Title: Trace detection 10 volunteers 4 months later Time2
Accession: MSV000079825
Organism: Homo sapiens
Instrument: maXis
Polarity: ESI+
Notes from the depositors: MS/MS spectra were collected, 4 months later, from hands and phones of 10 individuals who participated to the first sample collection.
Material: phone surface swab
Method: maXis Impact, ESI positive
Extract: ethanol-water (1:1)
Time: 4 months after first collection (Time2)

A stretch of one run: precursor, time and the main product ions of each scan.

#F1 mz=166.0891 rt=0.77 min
mz|RelativeIntensity
166.0865|1.00
120.0812|0.84
125.9867|0.13
143.9986|0.13
84.9621|0.12
103.0534|0.11
149.0589|0.09
148.1134|0.08
121.0862|0.07
162.0055|0.06
131.0510|0.05
120.9794|0.05
89.0581|0.04
118.0633|0.04
149.1107|0.03
88.0233|0.03
121.9709|0.03
147.0401|0.03
115.0516|0.03
148.0648|0.03
108.0383|0.03
148.0384|0.03

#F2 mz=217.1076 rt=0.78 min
mz|RelativeIntensity
217.1051|1.00
122.9951|0.14
171.1098|0.14
158.0954|0.12
195.1027|0.12
207.0215|0.12
132.0028|0.12
209.0711|0.12
193.0096|0.11
170.9966|0.11
150.0990|0.11
153.0835|0.11
170.0961|0.10
163.0737|0.10
199.0645|0.10
135.0800|0.10
173.0129|0.10
199.0954|0.09
136.9182|0.08
180.9527|0.08
191.0625|0.08
147.9876|0.08

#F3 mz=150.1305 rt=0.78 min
mz|RelativeIntensity
150.1277|1.00
132.0023|0.19
135.1062|0.13
139.0408|0.10
110.0291|0.10
127.0180|0.09
126.0420|0.08
146.0354|0.08
76.9538|0.07
97.0681|0.07
84.9631|0.07
118.9652|0.06
140.0023|0.05
133.9167|0.03
112.9966|0.02

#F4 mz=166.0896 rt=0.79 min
mz|RelativeIntensity
120.0819|1.00
166.0869|0.86
148.1128|0.17
149.1180|0.15
121.0857|0.15
84.9593|0.12
143.9990|0.12
149.0562|0.09
125.9899|0.07
149.0783|0.06
93.0709|0.06
106.0226|0.05
155.0498|0.05
119.9484|0.05
103.0558|0.05
123.0436|0.05
102.9689|0.05
130.9622|0.05
131.0444|0.05
157.0162|0.05
97.9919|0.04
133.0912|0.04

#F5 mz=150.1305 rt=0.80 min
mz|RelativeIntensity
150.1283|1.00
132.0028|0.06
135.1014|0.06
110.0061|0.03
138.0172|0.03
131.0100|0.03
139.0420|0.03
128.0181|0.03
138.0569|0.03
103.0294|0.03
142.0347|0.03
148.0336|0.03
125.0407|0.03
137.0369|0.02
122.0214|0.02
108.0217|0.02
133.0016|0.02
131.9342|0.01
88.0150|0.01
128.8910|0.01

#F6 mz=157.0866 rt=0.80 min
mz|RelativeIntensity
157.0836|1.00
112.0892|0.11
110.0621|0.11
129.0018|0.10
138.9540|0.10
95.0959|0.09
133.0498|0.08
146.0234|0.08
113.0431|0.08
133.9835|0.07
78.9959|0.07
139.9716|0.06
149.1641|0.04
126.0777|0.02

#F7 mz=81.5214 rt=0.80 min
mz|RelativeIntensity
79.0179|1.00
79.5186|0.40

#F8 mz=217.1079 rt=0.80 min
mz|RelativeIntensity
204.0058|1.00
183.1357|0.92
192.0293|0.92
199.0897|0.89
183.1115|0.86
160.0558|0.79
155.0683|0.78
157.0773|0.76
173.0402|0.76
190.0405|0.71
124.0457|0.69
105.0514|0.64
196.0462|0.64
198.9550|0.62
150.0112|0.61
173.0051|0.61
125.9839|0.60
154.9339|0.60
90.9803|0.57
125.0229|0.50
97.1034|0.43
199.0673|0.39

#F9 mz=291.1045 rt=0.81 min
mz|RelativeIntensity
178.0552|1.00
216.0696|0.52
198.0882|0.46
271.0860|0.44
117.0949|0.43
141.0616|0.43
190.0420|0.40
215.0586|0.40
230.1344|0.40
232.1344|0.40
201.1167|0.39
114.0571|0.39
123.0944|0.39
166.0915|0.39
201.0885|0.38
131.0191|0.37
223.0495|0.36
249.1488|0.36
183.0777|0.34
251.9714|0.34
131.0852|0.33
198.1221|0.33

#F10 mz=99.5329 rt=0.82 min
mz|RelativeIntensity
97.0298|1.00
79.0175|0.51
88.0216|0.50
98.0036|0.46
87.0040|0.42
97.0112|0.41

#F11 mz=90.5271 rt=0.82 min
mz|RelativeIntensity
79.0181|1.00
88.0238|0.80
78.9091|0.46
80.0749|0.10
83.9078|0.04

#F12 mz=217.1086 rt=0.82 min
mz|RelativeIntensity
217.1051|1.00
160.0279|0.15
184.0821|0.14
177.0702|0.13
194.9413|0.13
199.1260|0.13
143.0206|0.13
178.9262|0.13
209.0680|0.13
157.0834|0.12
208.0305|0.12
125.9831|0.11
135.9300|0.11
160.9860|0.11
105.0309|0.10
171.0784|0.10
166.9902|0.10
195.9541|0.10
92.9096|0.09
125.0985|0.08
121.1063|0.07
158.0902|0.07

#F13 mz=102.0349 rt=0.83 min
mz|RelativeIntensity
88.0232|1.00
97.0283|0.70
79.0182|0.50
91.0240|0.20
82.0217|0.14
100.0302|0.12
80.0167|0.12
79.0613|0.11
84.9566|0.10
80.1159|0.05

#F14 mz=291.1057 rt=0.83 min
mz|RelativeIntensity
178.0541|1.00
201.0818|0.61
162.9337|0.55
114.0634|0.52
281.0784|0.48
227.0529|0.46
249.0449|0.46
226.0494|0.46
279.0900|0.45
213.0580|0.44
160.0430|0.41
116.0355|0.41
154.9976|0.41
185.0636|0.39
245.0784|0.37
285.0227|0.37
115.0216|0.36
272.1549|0.36
159.0775|0.35
136.0623|0.34
194.0476|0.33
173.1201|0.32

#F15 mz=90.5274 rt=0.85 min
mz|RelativeIntensity
88.0238|1.00
79.0171|0.12
80.0251|0.12

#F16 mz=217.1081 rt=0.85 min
mz|RelativeIntensity
217.1048|1.00
157.0868|0.16
125.0340|0.11
135.0891|0.11
201.1533|0.11
181.0435|0.11
193.0039|0.11
165.0886|0.10
205.0388|0.10
155.0670|0.09
156.1246|0.09
175.0449|0.09
154.0921|0.09
171.0264|0.09
91.0239|0.09
199.0952|0.09
125.9905|0.08
155.0298|0.08
181.0864|0.07
209.0652|0.07
137.8768|0.07
152.0681|0.07

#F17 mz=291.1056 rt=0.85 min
mz|RelativeIntensity
114.0557|1.00
201.0910|0.39
159.0727|0.37
178.0512|0.34
222.0637|0.31
281.0685|0.30
163.1142|0.29
219.0578|0.29
270.0349|0.29
129.0523|0.28
190.0557|0.26
203.0574|0.26
135.0429|0.25
178.0966|0.25
111.1176|0.25
269.9924|0.25
115.0558|0.24
137.0252|0.24
173.1227|0.24
267.9883|0.24
205.0161|0.23
246.0546|0.23

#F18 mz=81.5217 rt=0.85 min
mz|RelativeIntensity
79.0187|1.00
79.5185|0.53

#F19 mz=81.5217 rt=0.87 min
mz|RelativeIntensity
79.0181|1.00

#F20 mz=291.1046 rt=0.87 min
mz|RelativeIntensity
114.0557|1.00
198.0866|0.39
88.0419|0.34
185.0286|0.32
244.0671|0.30
273.0951|0.26
201.0876|0.25
130.0391|0.24
263.0883|0.24
270.1366|0.24
159.0813|0.24
165.0876|0.24
195.0944|0.23
226.0078|0.23
178.0596|0.23
248.0192|0.23
246.1453|0.22
257.1120|0.21
280.9787|0.21
268.0048|0.21
281.9904|0.21
102.0602|0.21

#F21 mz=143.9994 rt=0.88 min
mz|RelativeIntensity
84.9600|1.00
125.9841|0.68
127.0772|0.44
132.0462|0.42
99.0824|0.39
114.0398|0.39
107.0909|0.37
125.0652|0.34
122.0258|0.30
126.0956|0.30
125.0964|0.27
116.9744|0.24
104.0055|0.23
102.9669|0.06

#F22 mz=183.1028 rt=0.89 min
mz|RelativeIntensity
183.1012|1.00
141.9613|0.55
165.0896|0.40
159.9682|0.38
97.9672|0.32
150.0658|0.23
97.0681|0.22
126.0687|0.22
168.0413|0.22
168.8937|0.22
142.9696|0.22
143.9606|0.21
161.0644|0.21
172.0456|0.21
172.1683|0.21
113.0409|0.21
84.9594|0.20
167.1070|0.20
173.0285|0.20
156.1396|0.19
102.0963|0.18
136.1181|0.18

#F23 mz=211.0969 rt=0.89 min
mz|RelativeIntensity
211.0938|1.00
152.0706|0.39
82.0253|0.36
209.0488|0.35
160.0230|0.34
163.0126|0.34
95.0822|0.31
134.1032|0.31
154.9679|0.30
125.9838|0.29
165.1387|0.28
186.9746|0.28
198.1304|0.28
151.0489|0.26
173.0416|0.26
123.0745|0.25
193.0178|0.25
193.1062|0.25
206.0347|0.24
168.0851|0.24
104.9453|0.22
144.0006|0.21

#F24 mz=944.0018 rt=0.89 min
mz|RelativeIntensity
943.9921|1.00
736.0149|0.55
356.0995|0.42
689.0490|0.42
789.9903|0.41
647.4033|0.37
599.9861|0.36
616.9023|0.36
636.8934|0.36
695.4004|0.36
546.9744|0.35
504.1149|0.35
458.9615|0.34
837.4861|0.33
365.0977|0.31
433.4836|0.29
520.9199|0.27
606.9528|0.26
563.8825|0.26
548.8890|0.23
659.8998|0.23
512.9066|0.22

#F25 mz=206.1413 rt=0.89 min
mz|RelativeIntensity
189.0770|1.00
206.1389|0.93
163.0482|0.64
84.9594|0.61
168.9920|0.56
167.0032|0.54
188.0698|0.52
97.0994|0.51
164.1070|0.51
159.0980|0.50
170.1138|0.50
174.0668|0.50
165.0291|0.49
171.1039|0.48
186.9528|0.46
76.0746|0.45
143.9911|0.44
141.0946|0.43
182.9848|0.41
158.8093|0.40
171.0551|0.40
113.0642|0.39

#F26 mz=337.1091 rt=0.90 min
mz|RelativeIntensity
245.0754|1.00
300.9331|0.91
228.8650|0.88
248.0003|0.88
147.0038|0.87
170.0596|0.87
108.0217|0.84
248.0253|0.82
201.0856|0.75
168.0697|0.71
223.0732|0.71
206.0952|0.69
321.1619|0.69
278.1003|0.68
291.0485|0.68
313.0253|0.68
164.0459|0.66
170.9796|0.65
297.3156|0.62
335.2186|0.60
314.9966|0.54
295.0140|0.53

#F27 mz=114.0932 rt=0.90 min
mz|RelativeIntensity
114.0923|1.00
95.0143|0.21
90.0223|0.21
97.0857|0.19
97.0269|0.18
97.0683|0.17

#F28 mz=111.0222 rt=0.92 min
mz|RelativeIntensity
91.0278|1.00
79.0153|0.91
84.9594|0.91
82.0190|0.86
90.0110|0.76

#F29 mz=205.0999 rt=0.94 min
mz|RelativeIntensity
188.0727|1.00
205.0975|0.75
189.0761|0.36
188.1302|0.31
153.1154|0.21
179.0009|0.20
170.0674|0.20
187.0318|0.19
117.9644|0.18
142.0679|0.18
143.1064|0.18
144.0747|0.18
190.1090|0.18
118.9478|0.18
132.0828|0.17
104.9841|0.17
165.0210|0.17
169.0464|0.17
186.0505|0.17
187.0944|0.16
162.9694|0.16
146.0635|0.16

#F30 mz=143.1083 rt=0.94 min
mz|RelativeIntensity
143.1082|1.00
84.9608|0.63
125.0986|0.58
102.0239|0.41
135.0221|0.40
125.9867|0.39
129.0470|0.37
125.0630|0.33
97.0669|0.33
101.9817|0.26
83.0224|0.26
128.0271|0.26
114.0291|0.22
115.9606|0.22
99.0883|0.20
127.0741|0.13

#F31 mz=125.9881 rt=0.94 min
mz|RelativeIntensity
110.0207|1.00
96.0336|0.94
125.9861|0.87
106.9940|0.85
124.0568|0.85
112.0191|0.80
113.9675|0.78
115.0344|0.77
97.9899|0.75
85.0658|0.74
97.9702|0.71
99.0844|0.59
102.9669|0.59
84.9608|0.54
103.0214|0.14
114.9747|0.09

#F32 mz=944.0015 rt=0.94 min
mz|RelativeIntensity
539.0072|1.00
378.1143|0.95
568.4144|0.95
647.8795|0.86
551.5687|0.78
718.0280|0.78
778.9037|0.73
338.1107|0.71
560.8668|0.71
822.0479|0.71
306.8484|0.69
712.9335|0.68
753.0007|0.68
457.0535|0.64
738.0789|0.64
199.0644|0.63
574.0128|0.63
632.4262|0.58
703.0100|0.56
507.7857|0.54
732.4988|0.53
935.3403|0.49

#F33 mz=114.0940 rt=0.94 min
mz|RelativeIntensity
114.0913|1.00
97.0622|0.35
86.0599|0.26

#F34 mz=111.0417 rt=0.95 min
mz|RelativeIntensity
97.0268|1.00
100.0127|0.50
87.0014|0.48
79.0173|0.45
99.0176|0.45
91.0278|0.35
88.0286|0.33
101.0103|0.33
91.9987|0.31
100.9153|0.31
107.0126|0.30
109.0180|0.29
111.0397|0.28
95.0667|0.27
103.0113|0.23
83.0477|0.19
97.0681|0.18
108.0217|0.13
97.1241|0.12
82.0045|0.10
99.0626|0.04

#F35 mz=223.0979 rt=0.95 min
mz|RelativeIntensity
223.0966|1.00
203.1028|0.69
175.0291|0.56
192.0264|0.53
182.9805|0.47
159.0451|0.45
159.9716|0.42
165.0481|0.42
204.0740|0.40
137.0252|0.40
198.1501|0.40
174.0878|0.39
141.0875|0.38
142.0774|0.37
104.0319|0.36
97.9879|0.35
197.0394|0.35
182.8987|0.34
183.0953|0.34
160.0482|0.33
141.9543|0.31
205.0902|0.31

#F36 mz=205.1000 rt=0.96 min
mz|RelativeIntensity
188.0717|1.00
205.0966|0.36
189.0802|0.25
146.0590|0.17
165.0517|0.14
159.0925|0.13
170.0648|0.12
187.0971|0.12
189.1033|0.11
188.0374|0.11
188.1220|0.11
121.9642|0.11
137.9820|0.11
203.0574|0.11
170.1209|0.10
173.0652|0.10
183.0145|0.10
186.0831|0.09
124.9873|0.09
131.0669|0.09
185.9202|0.09
97.9899|0.09

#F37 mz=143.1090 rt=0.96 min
mz|RelativeIntensity
143.1069|1.00
125.9874|0.47
119.0433|0.28
126.0173|0.27
125.0963|0.26
140.0517|0.25
102.0340|0.23
117.9774|0.21
125.0629|0.21
97.1009|0.20
85.0658|0.20
121.0494|0.19
108.0858|0.17
84.9583|0.17
107.0820|0.17
113.9633|0.16
123.9570|0.16
101.0193|0.14
97.0661|0.13
101.9516|0.13
118.8480|0.04

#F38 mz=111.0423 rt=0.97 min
mz|RelativeIntensity
88.0228|1.00
101.0053|0.66
97.0236|0.66
100.0126|0.58
79.0188|0.54
88.0057|0.46
87.0505|0.40
98.8863|0.28
90.9993|0.26
99.1042|0.22
91.9663|0.15

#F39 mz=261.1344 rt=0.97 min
mz|RelativeIntensity
261.1332|1.00
203.0360|0.82
197.1316|0.64
183.0982|0.50
101.9516|0.45
170.0129|0.43
233.0782|0.43
196.9137|0.41
175.0074|0.39
258.0190|0.36
239.9524|0.36
185.0664|0.34
227.0891|0.34
199.0447|0.34
219.0535|0.34
182.0922|0.31
243.0327|0.30
178.0197|0.28
249.1267|0.25
143.1040|0.24
196.9835|0.24
142.0228|0.23

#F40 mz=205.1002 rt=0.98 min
mz|RelativeIntensity
188.0706|1.00
205.0986|0.43
146.0587|0.27
189.0761|0.22
144.0806|0.13
143.1065|0.12
185.0475|0.11
138.0312|0.10
181.0812|0.10
132.0776|0.10
128.8391|0.09
141.9613|0.09
127.9348|0.09
160.0977|0.09
141.0954|0.09
123.0723|0.09
147.0642|0.08
176.0734|0.08
142.0632|0.08
163.9211|0.08
187.0645|0.08
159.0904|0.07

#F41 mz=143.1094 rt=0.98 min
mz|RelativeIntensity
143.1075|1.00
84.9597|0.61
125.0979|0.47
83.0854|0.37
114.0058|0.32
97.0614|0.29
140.0447|0.28
85.0658|0.27
125.9896|0.27
97.9899|0.26
109.0647|0.25
114.1015|0.24
115.9713|0.24
107.0929|0.23
95.0454|0.20
124.0147|0.20
127.9753|0.20
126.0978|0.18
128.0249|0.11

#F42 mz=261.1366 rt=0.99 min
mz|RelativeIntensity
137.0311|1.00
217.0478|0.96
199.0308|0.91
197.1261|0.79
201.1393|0.78
233.0662|0.78
251.0845|0.78
123.0790|0.76
132.1035|0.76
128.9837|0.71
153.0909|0.66
221.0182|0.66
225.1470|0.63
141.0876|0.60
243.1632|0.57
195.9682|0.56
219.8983|0.56
201.0180|0.54
244.1169|0.53
185.1342|0.51
231.0562|0.47
236.9868|0.43

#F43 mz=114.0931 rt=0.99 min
mz|RelativeIntensity
114.0919|1.00
86.0655|0.35
99.0071|0.29
96.0570|0.22
104.0299|0.20
102.0099|0.15

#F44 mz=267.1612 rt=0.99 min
mz|RelativeIntensity
243.1291|1.00
137.0999|0.91
178.0669|0.90
245.1067|0.90
207.0502|0.88
166.0889|0.84
153.0712|0.82
216.1691|0.82
178.0866|0.81
124.0856|0.78
255.9326|0.76
221.0300|0.75
113.0579|0.74
109.0314|0.72
127.0808|0.71
186.9856|0.71
178.0779|0.68
180.0890|0.68
249.1394|0.68
180.8108|0.65
243.0453|0.63
163.0406|0.62

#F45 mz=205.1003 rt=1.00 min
mz|RelativeIntensity
188.0712|1.00
205.0968|0.84
146.0598|0.69
144.0818|0.28
170.0621|0.24
147.0643|0.20
159.0883|0.15
183.0386|0.14
147.0858|0.13
130.0617|0.13
182.0169|0.12
182.0760|0.12
177.0491|0.12
152.0410|0.11
144.9934|0.11
113.0049|0.11
145.0605|0.11
137.0298|0.11
165.0567|0.11
169.9947|0.10
141.0969|0.10
181.9793|0.10

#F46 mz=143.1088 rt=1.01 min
mz|RelativeIntensity
143.1064|1.00
84.9606|0.72
125.1032|0.48
133.0314|0.31
125.0139|0.30
113.9653|0.29
81.0682|0.28
101.0072|0.28
114.9640|0.27
122.0285|0.27
97.0680|0.23
119.9810|0.23
125.9899|0.21
126.1022|0.21
125.0718|0.20
97.1014|0.18
97.9938|0.18
131.0532|0.10
128.9542|0.06
116.0570|0.06
107.9513|0.03

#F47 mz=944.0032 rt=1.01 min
mz|RelativeIntensity
497.2745|1.00
627.0870|0.86
332.1320|0.85
615.0498|0.82
114.0567|0.80
479.5633|0.80
393.2706|0.78
386.9812|0.76
701.9388|0.68
700.8900|0.66
894.7778|0.65
587.0840|0.62
646.8360|0.62
764.5179|0.62
638.9791|0.61
669.5716|0.59
365.1013|0.54
554.4748|0.54
359.1705|0.53
539.4321|0.50
742.9310|0.50
630.3356|0.49

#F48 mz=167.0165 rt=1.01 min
mz|RelativeIntensity
84.9606|1.00
148.1102|0.78
97.9918|0.71
148.0528|0.61
148.9429|0.59
163.0481|0.57
151.1002|0.54
149.0959|0.52
158.0827|0.51
97.9071|0.50
102.9709|0.48
116.0077|0.48
149.0279|0.48
126.9977|0.47
143.9940|0.47
125.9837|0.46
144.0173|0.41
125.0562|0.39
137.0228|0.39
153.9982|0.38
162.0028|0.38
90.0600|0.36

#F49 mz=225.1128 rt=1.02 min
mz|RelativeIntensity
225.1104|1.00
163.0811|0.37
171.0784|0.37
182.9961|0.36
184.0092|0.36
184.9843|0.36
206.0660|0.35
99.9718|0.34
163.0252|0.34
167.0288|0.34
159.9625|0.34
166.9825|0.33
180.1342|0.33
143.0754|0.32
178.9955|0.32
141.9592|0.31
208.0133|0.31
126.9820|0.29
161.9673|0.29
221.0268|0.29
150.0159|0.28
197.0337|0.28

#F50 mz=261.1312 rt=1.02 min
mz|RelativeIntensity
261.1273|1.00
218.0192|0.32
116.0334|0.30
207.1359|0.29
208.0420|0.28
183.1006|0.27
88.0355|0.26
243.0823|0.26
243.1331|0.26
125.0963|0.25
216.0226|0.25
256.8820|0.24
144.9934|0.23
199.0025|0.21
170.0777|0.21
164.9289|0.20
216.1133|0.20
161.0694|0.19
216.1601|0.19
238.0723|0.19
233.0113|0.19
244.0451|0.17

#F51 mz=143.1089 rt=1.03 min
mz|RelativeIntensity
143.1084|1.00
125.0977|0.28
115.0728|0.28
125.9883|0.26
107.0864|0.24
123.9596|0.18
102.9688|0.15
105.0309|0.14
132.0530|0.14
131.0304|0.13
141.0260|0.13
115.1048|0.12
124.0810|0.12
82.0243|0.11
97.9701|0.11
113.9674|0.11
85.0639|0.10
127.8829|0.10
84.9604|0.10
97.1151|0.10
97.0660|0.10
133.9787|0.10

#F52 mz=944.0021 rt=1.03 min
mz|RelativeIntensity
943.9890|1.00
517.2694|0.30
468.4839|0.28
665.5247|0.22
362.3192|0.21
242.9736|0.20
650.4041|0.19
692.4221|0.18
849.0556|0.18
490.5031|0.17
348.1560|0.16
695.7936|0.15
287.0557|0.14
654.9139|0.14
174.9948|0.13
361.0928|0.13
737.0676|0.13
907.8385|0.13
648.0107|0.13
853.1954|0.13
458.9186|0.12
937.4284|0.12

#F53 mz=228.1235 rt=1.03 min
mz|RelativeIntensity
228.1210|1.00
139.0430|0.53
186.9545|0.53
97.0327|0.50
165.9631|0.43
218.0133|0.43
219.0901|0.43
204.9675|0.42
203.0289|0.41
162.0585|0.40
182.9845|0.39
136.0902|0.38
213.0173|0.37
163.9656|0.36
181.0595|0.36
115.0984|0.35
141.0567|0.35
183.1488|0.35
123.1230|0.35
191.0375|0.35
125.0584|0.34
130.9711|0.33

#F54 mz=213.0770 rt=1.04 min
mz|RelativeIntensity
125.9873|1.00
143.9978|0.81
213.0778|0.80
191.0430|0.60
184.9904|0.51
109.0999|0.50
140.0751|0.45
153.0533|0.43
177.1285|0.43
151.0414|0.42
84.9654|0.42
153.9883|0.39
172.0246|0.39
211.0207|0.39
211.0496|0.39
179.1019|0.38
159.0023|0.37
169.0928|0.37
169.1756|0.37
196.9890|0.37
84.9552|0.37
194.1557|0.36

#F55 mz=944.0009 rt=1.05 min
mz|RelativeIntensity
943.9886|1.00
776.4445|0.33
427.4548|0.29
720.5308|0.29
358.0060|0.27
368.0544|0.27
479.1013|0.27
376.1044|0.25
493.3546|0.25
630.9002|0.25
668.9434|0.25
800.5016|0.24
427.9693|0.24
690.0415|0.23
535.9387|0.23
398.8034|0.22
324.0357|0.21
563.1216|0.21
593.9222|0.21
412.0954|0.19
723.0705|0.19
872.0284|0.19

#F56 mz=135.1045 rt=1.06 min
mz|RelativeIntensity
97.9977|1.00
135.1030|0.71
115.9712|0.64
116.0913|0.59
118.0616|0.55

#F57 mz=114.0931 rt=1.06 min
mz|RelativeIntensity
114.0919|1.00
99.0039|0.36
94.0410|0.27
87.0449|0.25
95.0628|0.24
85.0657|0.22
97.0661|0.21
101.0232|0.10

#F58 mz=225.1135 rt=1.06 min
mz|RelativeIntensity
225.1128|1.00
161.9673|0.47
121.0647|0.39
184.9821|0.36
206.0803|0.34
203.0375|0.32
97.0661|0.29
178.0514|0.29
172.1134|0.29
166.9954|0.28
167.0777|0.26
180.0487|0.25
113.9608|0.25
143.9623|0.25
188.9937|0.25
205.0559|0.25
137.0205|0.24
214.0323|0.23
221.9687|0.23
181.0489|0.23
184.1010|0.22
165.0516|0.21

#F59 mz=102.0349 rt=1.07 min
mz|RelativeIntensity
88.0235|1.00
79.0182|0.65
97.0312|0.54
100.0334|0.28
78.9976|0.12
80.0358|0.11
91.0255|0.11
93.0151|0.08
84.9595|0.08
84.0099|0.07
97.8618|0.06
79.0985|0.05
97.0524|0.04
80.9822|0.03

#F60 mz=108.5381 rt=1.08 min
mz|RelativeIntensity
95.0143|1.00
97.0288|0.92
98.0115|0.84
90.9461|0.59
